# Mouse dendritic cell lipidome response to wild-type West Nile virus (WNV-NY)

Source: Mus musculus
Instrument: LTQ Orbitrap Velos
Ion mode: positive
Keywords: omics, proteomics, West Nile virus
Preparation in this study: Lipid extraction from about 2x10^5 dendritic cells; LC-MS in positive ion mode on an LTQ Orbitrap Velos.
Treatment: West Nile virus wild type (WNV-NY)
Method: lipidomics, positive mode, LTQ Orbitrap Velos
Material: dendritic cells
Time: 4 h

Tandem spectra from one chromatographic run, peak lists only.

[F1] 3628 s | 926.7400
++++ >50%: 908.5769
+++ 20-50%: 918.1820 / 841.5990 / 670.3102 / 649.7999 / 583.4441 / 574.7093 / 395.4301
++ 5-20%: 854.9120 / 806.9895

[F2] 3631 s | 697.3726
++++ >50%: 680.3790 / 323.3426
+++ 20-50%: 679.4612 / 340.0758
++ 5-20%: 678.5698 / 311.3884 / 305.3111
+ <5%: 662.2892 / 469.4084

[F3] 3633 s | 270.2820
++++ >50%: 158.1364
+++ 20-50%: 252.1640
++ 5-20%: 253.1857 / 228.2530

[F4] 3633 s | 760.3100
++++ >50%: 760.3094 / 184.0753
+++ 20-50%: 314.3084

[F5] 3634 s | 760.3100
++++ >50%: 184.0422
+++ 20-50%: 314.2643
++ 5-20%: 742.6881 / 741.6998 / 717.5449 / 659.8451 / 507.9976 / 505.1703 / 315.2751
+ <5%: 575.6377

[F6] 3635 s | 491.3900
++++ >50%: 483.1602 / 474.5453 / 472.9251 / 455.1869 / 446.3515 / 437.5382 / 435.3593 / 431.5152
+++ 20-50%: 453.1492 / 449.7933

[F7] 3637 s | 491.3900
++++ >50%: 473.4623
+++ 20-50%: 437.4957
++ 5-20%: 482.7869 / 474.4389 / 455.3272 / 446.4014 / 445.5027 / 431.3896 / 351.2450 / 319.2961

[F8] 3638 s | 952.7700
++++ >50%: 934.7958
+++ 20-50%: 892.6947 / 661.5074 / 635.9598 / 594.3165
++ 5-20%: 917.6315 / 910.2631 / 905.4274 / 852.1292 / 283.0837

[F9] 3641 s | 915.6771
++++ >50%: 469.3261
++ 5-20%: 897.8475 / 872.9089 / 854.0276 / 831.7036 / 830.7952 / 655.5740 / 631.6808 / 542.7761 / 520.4337

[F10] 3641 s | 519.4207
++++ >50%: 501.5752
+++ 20-50%: 503.4967 / 502.5243 / 500.8292 / 459.4635
++ 5-20%: 508.4343 / 422.4335 / 393.0409 / 389.1944 / 135.0978

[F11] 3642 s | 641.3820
++++ >50%: 623.5426 / 194.9536
+++ 20-50%: 624.3712 / 283.2635 / 267.3220
++ 5-20%: 622.5856 / 611.5047 / 483.4585 / 470.5250 / 340.0293

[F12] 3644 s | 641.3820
++++ >50%: 624.3459 / 623.6186 / 194.9587
+++ 20-50%: 625.1208 / 622.6219 / 583.2090 / 355.2893 / 283.2145 / 267.1361
++ 5-20%: 606.5682

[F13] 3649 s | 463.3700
++++ >50%: 445.4779 / 305.2047 / 291.2136 / 141.1868
+++ 20-50%: 351.2376 / 323.3044 / 290.1099 / 289.1172 / 156.1475 / 155.1732

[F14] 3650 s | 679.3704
++++ >50%: 661.5415
+++ 20-50%: 662.5550 / 623.4974
++ 5-20%: 616.6995 / 607.4756 / 605.5298
+ <5%: 643.4778 / 622.5421 / 567.4987 / 485.3565

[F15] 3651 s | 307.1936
++++ >50%: 149.0871
+++ 20-50%: 289.1237 / 167.0437 / 141.1676
++ 5-20%: 99.1235 / 85.1144
+ <5%: 279.2436

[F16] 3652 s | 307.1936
++++ >50%: 148.9715
+++ 20-50%: 289.0928 / 167.0096 / 141.1194 / 85.1072
++ 5-20%: 99.1147

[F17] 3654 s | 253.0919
++++ >50%: 235.1783 / 210.9998 / 195.1116 / 193.0242
+++ 20-50%: 177.0337
++ 5-20%: 225.0600 / 179.1662 / 175.1336 / 151.1188 / 109.1058

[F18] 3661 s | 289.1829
++++ >50%: 271.2588
+++ 20-50%: 229.0833
++ 5-20%: 272.2848 / 226.8749 / 219.2333 / 205.2027 / 191.0321 / 187.2270 / 163.1702 / 107.1208

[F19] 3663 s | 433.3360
++++ >50%: 289.1253 / 275.0889 / 141.0956 / 127.1023
+++ 20-50%: 307.2916 / 293.1413 / 148.9769 / 85.0901
++ 5-20%: 415.3485 / 99.1034

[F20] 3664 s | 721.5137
++++ >50%: 661.5607
+++ 20-50%: 703.6045 / 665.4557 / 663.6486 / 605.2793 / 184.0730
++ 5-20%: 621.2994 / 581.3319 / 572.5138 / 527.5105

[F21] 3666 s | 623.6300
++++ >50%: 117.0111
+++ 20-50%: 417.1626 / 361.0997 / 353.1908
++ 5-20%: 387.1527 / 323.1796 / 215.0852 / 165.0327 / 159.0219 / 147.0220

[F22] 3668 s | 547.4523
++++ >50%: 529.5470
+++ 20-50%: 530.4489
++ 5-20%: 531.0854 / 511.4186 / 491.4328 / 475.4893 / 459.2866 / 311.2605 / 309.3480 / 293.1383

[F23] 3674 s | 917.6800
++++ >50%: 899.8431
+++ 20-50%: 900.7886 / 799.4142 / 779.2104 / 471.4689 / 470.3596 / 310.2994
++ 5-20%: 874.5874 / 869.8485 / 309.3655

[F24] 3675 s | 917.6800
++++ >50%: 899.8198 / 885.3893 / 822.6411 / 469.5384
+++ 20-50%: 882.6946 / 875.9426 / 852.6240 / 832.5178 / 691.8936 / 309.3752

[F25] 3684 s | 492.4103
++++ >50%: 448.3172
++ 5-20%: 475.4240 / 447.3878 / 421.3779 / 403.3627

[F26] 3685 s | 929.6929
++++ >50%: 911.7786 / 681.5516 / 483.5258
+++ 20-50%: 873.4100 / 872.4572 / 759.6578 / 740.1019 / 563.2521 / 501.3529 / 303.0934

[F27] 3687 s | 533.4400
++++ >50%: 515.4479
+++ 20-50%: 516.5095
++ 5-20%: 525.1224 / 497.4782 / 475.5165 / 473.4494 / 421.3306 / 393.3820 / 309.3351 / 253.2963

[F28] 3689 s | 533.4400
++++ >50%: 515.5250
+++ 20-50%: 516.4910
++ 5-20%: 524.9733 / 514.7684 / 491.5710 / 488.5029 / 475.4629 / 473.4713 / 421.3891 / 311.3022

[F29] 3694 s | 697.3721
++++ >50%: 680.3969 / 323.2910
+++ 20-50%: 679.5449 / 340.0208
++ 5-20%: 669.1166 / 599.7413 / 312.3485 / 305.2733
+ <5%: 547.4034 / 337.2125

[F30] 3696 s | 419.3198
++++ >50%: 401.3784 / 275.1035 / 127.0942
+++ 20-50%: 293.2177 / 261.0465 / 167.0385 / 148.9838
++ 5-20%: 383.4076 / 289.1766 / 141.1286
